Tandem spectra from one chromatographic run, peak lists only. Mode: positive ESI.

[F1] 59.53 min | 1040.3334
m/z (Th),Rel. Int.
248.9992,5
265.0583,6
266.9370,11
281.0359,48
341.0621,25
355.0671,48
371.0702,21
429.1101,100
445.1750,27
503.1696,79
519.2130,7
963.1825,49
977.3041,24
1022.1267,4

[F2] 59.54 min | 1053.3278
m/z (Th),Rel. Int.
246.0714,78
379.3279,56
402.3520,68
433.3022,95
463.3293,100
609.8485,82
788.8954,79
793.6857,72
811.8796,71
835.9883,64
912.8934,55
929.7391,89
991.9760,57
1018.8964,97

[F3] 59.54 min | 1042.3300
m/z (Th),Rel. Int.
281.0408,58
341.0214,32
355.1567,60
356.1484,21
357.1180,21
429.1257,100
430.0868,64
431.1765,82
503.1207,49
504.2027,37
505.2199,58
964.6138,40
965.3890,63
979.3888,33

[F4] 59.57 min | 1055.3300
m/z (Th),Rel. Int.
221.0471,14
265.0180,18
355.0541,21
433.2359,100
444.3711,9
565.2559,12
743.6108,23
773.8533,17
789.0386,12
841.5604,39
890.1438,14
991.9148,15
1036.9076,42
1038.0204,24

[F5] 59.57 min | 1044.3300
m/z (Th),Rel. Int.
281.0537,35
283.0059,28
341.1441,24
343.0477,39
357.0577,46
429.1476,33
430.1829,38
431.0795,74
432.1196,26
433.1281,34
503.1450,28
504.2471,45
505.2133,59
967.3693,100

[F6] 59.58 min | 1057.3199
m/z (Th),Rel. Int.
358.3970,20
433.2728,100
447.3221,21
457.3065,27
506.4435,33
647.5936,21
744.8152,34
790.4070,27
811.7692,20
994.8094,28
999.2474,23
1012.7885,23
1040.3481,34
1041.3188,18

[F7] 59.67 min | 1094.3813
m/z (Th),Rel. Int.
442.4988,32
445.4275,65
503.1867,32
532.5182,32
607.6595,33
726.6285,63
768.0409,50
839.6132,45
851.9011,46
1022.9783,36
1035.4865,80
1061.1669,39
1077.0001,91
1078.0171,100

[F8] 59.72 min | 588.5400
m/z (Th),Rel. Int.
262.2664,81
313.2986,21
314.3222,45
315.2707,36
552.9373,7
553.5980,95
558.6449,12
570.6432,100
571.5674,54

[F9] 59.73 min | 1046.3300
m/z (Th),Rel. Int.
283.0923,19
343.1024,29
356.0686,22
431.1464,28
432.2119,41
433.1383,29
448.2079,19
504.1760,29
505.1755,38
506.2972,17
507.2298,35
508.1332,23
969.2186,100
983.4116,64

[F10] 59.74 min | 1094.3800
m/z (Th),Rel. Int.
588.5385,24
770.0575,30
784.9897,35
794.7322,34
806.2114,55
816.3148,22
850.8115,28
893.9160,26
931.9510,31
973.9082,29
1032.1030,23
1034.4353,47
1075.8811,62
1076.8898,100

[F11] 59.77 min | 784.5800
m/z (Th),Rel. Int.
601.5840,14
643.6652,4
724.8907,14
725.5817,100
726.3358,4

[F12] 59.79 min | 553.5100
m/z (Th),Rel. Int.
123.0667,13
124.0688,5
125.0788,5
137.0316,10
138.0290,4
151.1616,7
165.1217,5
221.1992,10
222.2192,11
239.2131,97
240.2169,100
241.2056,13

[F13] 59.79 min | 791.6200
m/z (Th),Rel. Int.
124.9997,7
184.0730,100
185.0767,30
186.0774,22

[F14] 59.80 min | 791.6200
m/z (Th),Rel. Int.
184.0162,100
185.0125,38
186.0340,25
187.0064,4
650.5841,13
748.5475,12

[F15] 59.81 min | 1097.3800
m/z (Th),Rel. Int.
234.1873,42
759.5917,81
767.8398,43
772.7844,48
788.1484,49
826.7516,39
833.7902,42
1008.9122,41
1010.0809,45
1036.7677,100
1037.8088,82
1079.1166,41
1079.8734,84
1080.9700,43

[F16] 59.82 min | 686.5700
m/z (Th),Rel. Int.
149.0446,33
221.0838,46
225.0428,32
341.0174,48
343.0154,54
355.0694,64
356.0704,38
357.0672,70
359.0280,74
360.0284,39
361.0257,82
429.0876,45
430.0891,34
431.0867,100

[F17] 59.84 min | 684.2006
m/z (Th),Rel. Int.
149.0449,35
167.0554,7
221.0844,40
225.0430,33
239.0949,18
281.0514,15
285.0099,26
299.0620,17
341.0182,74
355.0701,58
359.0287,100
400.9849,14
418.9958,8
429.0889,30

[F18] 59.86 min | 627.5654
m/z (Th),Rel. Int.
203.1205,4
269.1397,12
293.1566,12
297.1987,6
311.1781,38
313.2062,8
341.2771,100
371.2944,5
385.2313,12
387.2906,7
609.5494,30
610.5640,9
627.5697,59

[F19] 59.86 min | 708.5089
m/z (Th),Rel. Int.
184.0730,17
495.2653,65
551.3275,100
607.3903,70
663.4521,17

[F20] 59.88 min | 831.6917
m/z (Th),Rel. Int.
184.0264,100
385.2629,9
386.2827,9
446.3398,39
447.3619,32
772.6200,6
773.6207,4
813.7081,17

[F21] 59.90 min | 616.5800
m/z (Th),Rel. Int.
262.2514,17
279.2495,16
305.2116,23
313.3656,20
335.3062,23
361.2918,62
542.6205,14
553.5564,27
556.4422,22
581.5831,13
597.7562,45
598.6574,100
599.5540,75
607.8022,14

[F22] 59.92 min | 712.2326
m/z (Th),Rel. Int.
118.1303,6
158.2029,6
191.0864,7
243.7368,6
266.2839,100
294.0670,7
294.3156,63
341.0221,7
359.0236,13
438.0320,6
449.9323,6
523.8989,6
630.7423,6
655.9163,5

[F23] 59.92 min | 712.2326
m/z (Th),Rel. Int.
266.3207,100
292.3055,9
294.2993,89
416.2043,8
429.0973,74
439.4286,9
521.8002,8
565.7169,9
573.7242,8
593.2058,42
614.5214,10
667.4866,25
694.0474,16
695.1317,30

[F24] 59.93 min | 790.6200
m/z (Th),Rel. Int.
184.0427,100
184.9898,32
186.0528,10
605.5657,9
747.6566,5

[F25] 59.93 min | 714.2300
m/z (Th),Rel. Int.
294.3683,31
296.3457,29
357.3386,37
372.8520,23
378.3139,27
429.1417,100
430.3015,38
431.1835,78
573.7318,40
595.2573,58
615.8418,30
651.3374,28
695.6432,44
696.6373,84

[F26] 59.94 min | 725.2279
m/z (Th),Rel. Int.
95.0838,6
120.9653,11
146.9816,100
164.0079,10
358.1708,6
361.2704,9
376.9605,7
467.0041,7
491.3737,6
542.4889,17
579.5305,24
601.5150,18
666.4808,9
682.4856,7

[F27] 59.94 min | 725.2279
m/z (Th),Rel. Int.
361.2620,12
362.2744,11
364.2291,59
365.2499,31
579.6350,7
600.6221,19
601.5443,100
627.6195,13
666.5459,26
680.6083,13
681.6198,25
682.6292,19
706.6135,8
707.6255,15

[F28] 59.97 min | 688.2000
m/z (Th),Rel. Int.
149.0447,41
221.0840,31
223.0800,32
225.0428,28
343.0153,65
344.0159,25
357.0675,59
359.0335,33
360.0289,34
361.0260,100
362.0257,38
363.0238,39
431.0869,25
433.0841,25

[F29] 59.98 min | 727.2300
m/z (Th),Rel. Int.
164.0338,11
364.3309,23
414.3990,15
415.2953,11
586.6478,16
602.5690,35
603.5712,32
629.7258,31
667.6238,14
668.5205,11
683.6011,100
684.5957,53
708.7540,14
709.8539,23

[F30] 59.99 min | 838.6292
m/z (Th),Rel. Int.
184.0183,100
652.6797,5
653.6006,74
778.6156,24
779.6174,12
780.6045,8

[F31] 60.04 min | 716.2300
m/z (Th),Rel. Int.
184.0454,34
339.1068,28
353.3282,22
364.2856,55
378.2577,99
433.2319,14
575.5321,100
609.4059,23
653.5548,32
671.6115,20
681.1841,30
698.1161,51
698.8439,25
699.5690,25

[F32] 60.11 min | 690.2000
m/z (Th),Rel. Int.
149.0445,43
223.0795,38
227.0390,36
343.0148,60
344.0154,41
345.0132,65
357.0667,43
358.0677,38
359.0642,63
361.0255,76
362.0260,70
363.0237,100
364.0245,33
433.0844,40

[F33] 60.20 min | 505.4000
m/z (Th),Rel. Int.
281.1422,27
282.0565,20
283.1078,43
417.1216,22
445.4583,25
446.3913,13
447.3983,29
459.5203,12
460.4214,51
469.5139,10
487.5001,100
488.3542,34
489.1151,13
497.1772,11

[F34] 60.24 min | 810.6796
m/z (Th),Rel. Int.
146.9817,38
184.0730,100
264.2688,12
605.5485,16
627.5306,30
751.5223,7

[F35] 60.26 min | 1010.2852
m/z (Th),Rel. Int.
267.0539,28
281.1132,18
324.9714,13
340.9978,48
355.0290,100
371.1688,77
402.3649,14
429.1564,48
445.2724,66
727.5424,36
728.5116,78
991.9860,14
992.5898,21
993.7103,12

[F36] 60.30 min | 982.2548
m/z (Th),Rel. Int.
248.9621,8
250.9546,7
266.9384,34
280.9781,49
297.0103,11
325.0368,10
341.0504,50
355.0203,88
371.0562,96
429.0787,82
433.2849,12
445.0964,100
503.1662,14
519.0637,31

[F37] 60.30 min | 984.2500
m/z (Th),Rel. Int.
266.9831,37
280.9580,56
341.0530,68
355.0896,100
356.0670,31
357.0576,84
371.0475,67
372.0726,36
372.9814,56
429.1319,66
430.1240,31
431.0586,33
445.1545,88
447.1677,51

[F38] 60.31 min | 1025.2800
m/z (Th),Rel. Int.
398.2316,21
449.5007,83
622.1571,62
623.4935,44
711.3452,71
743.2981,22
785.4609,93
964.0577,70
1006.9965,100
1007.8365,40
1008.4553,66

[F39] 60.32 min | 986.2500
m/z (Th),Rel. Int.
281.0773,50
283.0661,49
343.0507,73
355.0836,100
356.1045,59
357.0432,77
371.1425,62
372.2266,48
373.0432,91
430.1739,45
431.2762,48
447.2095,92
449.1865,39
522.1415,39

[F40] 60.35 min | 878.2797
m/z (Th),Rel. Int.
236.9967,20
607.1838,5
828.6251,11
829.2673,100

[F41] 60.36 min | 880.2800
m/z (Th),Rel. Int.
163.0605,5
237.0791,100
238.0797,25
239.0758,22
311.0984,5

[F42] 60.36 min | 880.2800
m/z (Th),Rel. Int.
237.0105,12
830.3840,11
831.2318,100

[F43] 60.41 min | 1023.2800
m/z (Th),Rel. Int.
413.1729,45
455.1185,25
492.1479,26
670.4460,31
823.7776,33
836.9437,34
849.8754,47
889.5343,63
892.0916,26
943.9550,48
965.1915,25
979.6216,29
1005.1008,99
1005.8104,100

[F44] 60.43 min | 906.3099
m/z (Th),Rel. Int.
281.1124,9
341.1143,16
355.0927,23
429.0459,59
504.4432,13
506.4089,13
824.7522,17
829.2594,100
842.7390,12
845.6954,9
846.6162,12
860.9977,11
887.9038,13
888.7747,16

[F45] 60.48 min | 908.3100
m/z (Th),Rel. Int.
267.0074,19
303.8105,14
341.0813,15
355.0597,13
371.0737,61
429.0488,29
430.2896,16
431.1599,14
445.1762,39
831.2700,100
848.5419,22
872.6686,14
890.1027,35
891.0715,29

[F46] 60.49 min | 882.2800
m/z (Th),Rel. Int.
237.0789,100
238.0796,46
239.0756,57
240.0768,11
311.0977,5
313.0959,5

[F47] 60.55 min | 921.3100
m/z (Th),Rel. Int.
305.9487,17
423.2975,18
441.1528,16
641.5715,19
679.6613,14
770.5349,23
803.7031,31
810.6281,22
836.7804,96
840.8427,20
861.8204,22
876.8121,14
902.9856,60
903.8560,100

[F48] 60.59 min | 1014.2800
m/z (Th),Rel. Int.
283.1136,59
356.1461,54
373.3171,52
448.3059,40
449.2836,100
483.5520,39
641.2853,39
701.7670,40
731.3613,42
771.5703,51
810.7556,41
926.0698,38
958.8113,38
996.9374,97

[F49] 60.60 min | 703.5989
m/z (Th),Rel. Int.
183.9795,100
314.3257,4
339.3246,22
340.2437,24
364.2526,88
365.2149,75
390.2580,15
391.2570,20
605.5043,5
685.5853,63
686.5840,5

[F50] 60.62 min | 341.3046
m/z (Th),Rel. Int.
81.0695,24
85.1113,11
95.0704,32
97.0768,30
109.0861,31
111.1049,21
123.0583,26
137.0268,16
151.1066,11
249.2628,24
267.3019,63
285.2700,99
323.2773,17
341.3026,100

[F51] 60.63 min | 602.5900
m/z (Th),Rel. Int.
252.2682,11
264.2683,100
282.2790,17
602.5852,7

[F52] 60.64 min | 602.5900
m/z (Th),Rel. Int.
247.1895,8
264.2475,85
265.2076,32
282.2772,7
321.2791,7
339.2567,7
529.5469,8
572.6272,13
584.5938,100
585.6552,6

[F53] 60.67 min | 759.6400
m/z (Th),Rel. Int.
184.0467,100
185.0498,5
618.7729,18
661.6724,15
741.6711,18

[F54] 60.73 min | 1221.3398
m/z (Th),Rel. Int.
281.2031,9
341.0198,6
355.0966,13
356.1831,7
371.0703,5
415.0690,6
416.1067,7
429.2933,11
430.1587,6
507.3012,6
519.2347,7
1185.8501,8
1187.2617,100
1204.2180,5

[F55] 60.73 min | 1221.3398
m/z (Th),Rel. Int.
341.1447,9
342.0837,7
355.1677,13
429.2817,11
504.1721,17
613.1669,9
726.2997,7
1081.9554,9
1162.6062,10
1170.3445,10
1184.2799,19
1185.6504,27
1186.4578,100
1203.0004,8

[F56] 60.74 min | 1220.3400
m/z (Th),Rel. Int.
341.0494,11
355.0648,15
355.8636,11
386.1669,8
415.1690,9
429.0999,41
445.0713,9
503.1508,14
821.0626,7
1176.9885,7
1184.7092,44
1185.4015,100
1202.2241,15
1203.1215,8

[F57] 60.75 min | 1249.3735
m/z (Th),Rel. Int.
281.0993,54
325.0818,27
341.1329,45
355.0448,71
356.2173,44
357.1720,29
371.2310,26
429.1231,100
430.1879,55
431.1530,39
503.1879,57
505.1457,31
1186.4249,18
1187.4343,72

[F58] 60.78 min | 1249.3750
m/z (Th),Rel. Int.
281.2894,16
325.1579,15
340.9782,23
355.0388,100
356.0798,47
371.2332,23
371.9610,18
429.0109,49
430.0880,30
503.1578,27
504.1307,57
520.2379,19
1186.3525,47
1186.9683,14

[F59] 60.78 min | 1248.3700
m/z (Th),Rel. Int.
267.0437,5
281.0902,41
325.0635,15
327.0090,5
341.0484,40
355.1390,75
371.1962,12
429.1966,100
445.1824,22
503.2606,63
651.2471,10
662.3306,6
1185.2795,76
1230.1549,5

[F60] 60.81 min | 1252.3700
m/z (Th),Rel. Int.
281.0454,46
282.1374,24
283.0980,29
343.7673,26
354.9972,51
356.1177,58
372.1580,32
429.1594,50
430.2112,40
431.1680,61
503.3567,31
505.0165,23
966.3633,22
1189.3958,100

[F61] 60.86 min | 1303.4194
m/z (Th),Rel. Int.
325.0358,9
782.7081,10
841.3110,9
930.2755,7
995.3553,9
996.8641,100
1101.5908,10
1129.2476,13
1205.2450,7
1225.9252,10
1243.2942,7
1244.8541,11
1274.0054,30
1286.0817,17

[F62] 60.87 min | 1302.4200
m/z (Th),Rel. Int.
740.3781,18
813.5955,25
830.3185,19
901.0955,24
913.7413,20
942.0707,30
994.9519,100
1045.5771,21
1084.7377,30
1207.4451,24
1222.1610,18
1244.3453,22
1251.9506,18
1284.5054,68

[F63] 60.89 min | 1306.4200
m/z (Th),Rel. Int.
719.2995,32
763.7996,36
780.5682,26
821.6416,24
860.5029,22
925.8286,25
974.8391,33
997.1005,29
997.8860,31
998.8167,80
1159.9945,22
1245.3738,23
1261.3328,32
1288.1232,100

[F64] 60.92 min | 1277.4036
m/z (Th),Rel. Int.
355.1284,23
475.1080,25
505.1562,32
547.0275,32
563.1146,32
741.1537,25
891.0017,26
970.0081,24
993.5822,31
1132.8391,28
1160.1250,37
1218.3845,19
1243.1362,32
1260.6783,100

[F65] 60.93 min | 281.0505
m/z (Th),Rel. Int.
265.0194,11
266.9989,2
281.0510,100

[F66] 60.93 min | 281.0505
m/z (Th),Rel. Int.
150.9986,10
165.0712,6
183.1416,5
193.0330,9
205.0837,8
207.1248,5
221.1497,85
223.0314,5
235.2305,5
237.2419,5
239.2539,10
245.1541,27
263.2112,100
264.1403,8

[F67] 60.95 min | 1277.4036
m/z (Th),Rel. Int.
694.4466,19
697.7746,19
755.8447,21
906.7227,15
969.9921,36
970.7883,33
980.8907,30
1037.2378,18
1091.3290,27
1164.5554,22
1205.3019,14
1217.3113,26
1259.2787,100
1260.0570,37

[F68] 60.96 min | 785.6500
m/z (Th),Rel. Int.
184.0319,74
601.5958,4
602.5593,10
644.6385,11
725.5669,37
726.5535,100
767.7092,16

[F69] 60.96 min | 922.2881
m/z (Th),Rel. Int.
305.9509,33
341.0222,45
355.1464,90
371.2125,74
372.1299,87
430.2035,73
445.1461,64
820.9464,23
838.7844,38
847.9502,26
863.6562,30
864.7616,30
904.6830,54
905.6704,100

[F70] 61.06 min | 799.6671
m/z (Th),Rel. Int.
184.0172,100
658.6406,12
781.7306,19

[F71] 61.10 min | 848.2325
m/z (Th),Rel. Int.
183.9660,6
206.9802,9
237.0213,100
311.0328,15
340.9578,5
355.0284,14
371.0509,13
385.0589,6
429.0761,10
445.0916,15
459.0849,6
707.6198,17
788.6475,23
789.6156,11

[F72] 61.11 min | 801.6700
m/z (Th),Rel. Int.
184.0293,100
185.0436,18
186.0471,5
659.6857,6
660.6702,71
677.5989,4
741.6202,5
742.6266,5
758.6001,8
782.8129,6
783.7620,22
801.6715,11

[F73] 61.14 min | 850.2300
m/z (Th),Rel. Int.
184.0731,22
237.0791,100
238.0797,24
239.0757,22
311.0987,5

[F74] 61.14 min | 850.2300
m/z (Th),Rel. Int.
207.0248,9
237.0335,100
238.0002,31
239.0247,30
311.1642,10
312.0147,8
355.0318,13
357.0565,7
373.0909,7
445.1129,9
447.0864,8
708.6809,14
709.6754,19
790.5658,11

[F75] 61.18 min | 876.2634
m/z (Th),Rel. Int.
184.0884,12
690.8314,7
734.6594,100
735.7400,33
756.6694,5
799.2008,6
815.6544,7
816.6088,20
817.6670,14
857.7362,15
858.7649,13

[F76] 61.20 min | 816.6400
m/z (Th),Rel. Int.
184.0592,100
185.0396,20
186.0361,5
757.6156,8
773.6205,14
797.7086,8
798.7335,5

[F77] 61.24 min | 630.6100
m/z (Th),Rel. Int.
262.2438,25
263.2344,26
264.2484,27
265.2455,23
266.2566,7
599.6740,9
600.6383,15
611.6864,67
612.6251,100
613.3345,6

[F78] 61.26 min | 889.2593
m/z (Th),Rel. Int.
146.9817,17
184.0729,100
185.0766,5
705.5763,13
706.5795,6

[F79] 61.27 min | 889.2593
m/z (Th),Rel. Int.
183.9944,8
703.6365,8
704.6595,7
705.7148,16
801.6167,8
802.5756,5
807.8180,5
825.9681,7
828.7518,16
829.6350,100
830.6328,51
843.9214,16
870.8596,18
871.7279,23

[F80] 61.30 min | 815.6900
m/z (Th),Rel. Int.
184.0342,100
185.0080,18
186.0381,4
796.7422,6
797.7976,15

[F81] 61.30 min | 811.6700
m/z (Th),Rel. Int.
184.0213,100
628.5863,7
751.6289,29
752.6096,64
793.7098,22

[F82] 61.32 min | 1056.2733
m/z (Th),Rel. Int.
267.0052,33
281.0984,47
282.1740,21
341.0801,45
342.0828,22
354.9996,100
356.0446,46
371.1765,71
372.0862,31
429.1272,52
430.1498,42
445.0861,67
446.2430,48
520.2723,18

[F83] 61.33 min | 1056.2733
m/z (Th),Rel. Int.
248.9108,6
250.9291,14
266.9435,38
281.0105,36
325.0350,10
340.9844,53
355.0405,100
355.9512,6
371.0699,96
429.0557,53
445.0625,89
503.1519,16
519.1428,31
1037.9609,11

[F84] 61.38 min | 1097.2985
m/z (Th),Rel. Int.
787.4791,19
796.4379,16
813.8582,37
830.2784,17
835.8068,25
839.5955,16
866.8665,15
888.4917,22
890.1082,20
1012.0969,16
1033.8965,26
1037.5891,44
1078.7515,46
1079.9766,100

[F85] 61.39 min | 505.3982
m/z (Th),Rel. Int.
281.0921,46
281.9943,11
283.0389,38
343.0580,8
415.1750,13
417.1041,32
445.4188,14
447.3793,12
459.3085,9
460.3451,38
469.4450,10
487.5185,100
488.5100,13
489.2633,14

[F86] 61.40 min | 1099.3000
m/z (Th),Rel. Int.
251.0791,22
571.2395,23
584.7332,36
760.6378,31
769.7064,22
956.8014,26
1033.9380,25
1036.0820,34
1039.2047,22
1040.1664,31
1064.0632,36
1069.4143,24
1080.9161,100
1081.9788,84

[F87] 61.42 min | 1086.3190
m/z (Th),Rel. Int.
281.0692,15
325.0473,5
341.1183,12
355.0969,63
371.1379,11
429.1516,30
445.1689,11
503.1180,29
577.1144,12
799.1233,6
1021.0729,9
1035.8955,9
1037.2836,100
1051.4021,41

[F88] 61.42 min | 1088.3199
m/z (Th),Rel. Int.
281.1278,9
355.0756,27
356.0950,14
357.0210,18
371.0865,8
429.1518,15
430.1672,10
431.1468,7
503.1471,7
504.2517,6
505.1328,16
1023.2870,6
1039.2272,100
1053.2426,24

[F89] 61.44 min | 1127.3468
m/z (Th),Rel. Int.
522.5082,25
537.4399,23
562.3526,51
605.5849,25
656.8917,22
697.3324,21
787.1777,27
860.3063,31
895.8473,21
978.6177,23
1053.7798,25
1069.8051,31
1109.1937,100
1110.3748,22

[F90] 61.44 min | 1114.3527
m/z (Th),Rel. Int.
281.0632,46
282.0192,17
354.9840,93
356.0891,81
371.1661,23
429.0396,100
430.1445,53
445.1122,24
446.1097,18
503.1863,69
504.1446,39
577.1146,16
1038.0232,86
1052.2925,56

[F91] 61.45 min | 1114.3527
m/z (Th),Rel. Int.
267.0044,8
281.0423,32
341.0989,21
355.0579,100
371.1189,15
415.0534,4
429.0529,58
445.1605,19
503.1187,51
519.1716,4
577.1565,11
1036.1989,8
1037.2632,36
1051.4449,30

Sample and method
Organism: Mus musculus
Mass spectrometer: LTQ Orbitrap Velos
This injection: time: 4 days; material: lung; method: lipidomics LC-MS/MS positive mode, LTQ Orbitrap Velos
Study: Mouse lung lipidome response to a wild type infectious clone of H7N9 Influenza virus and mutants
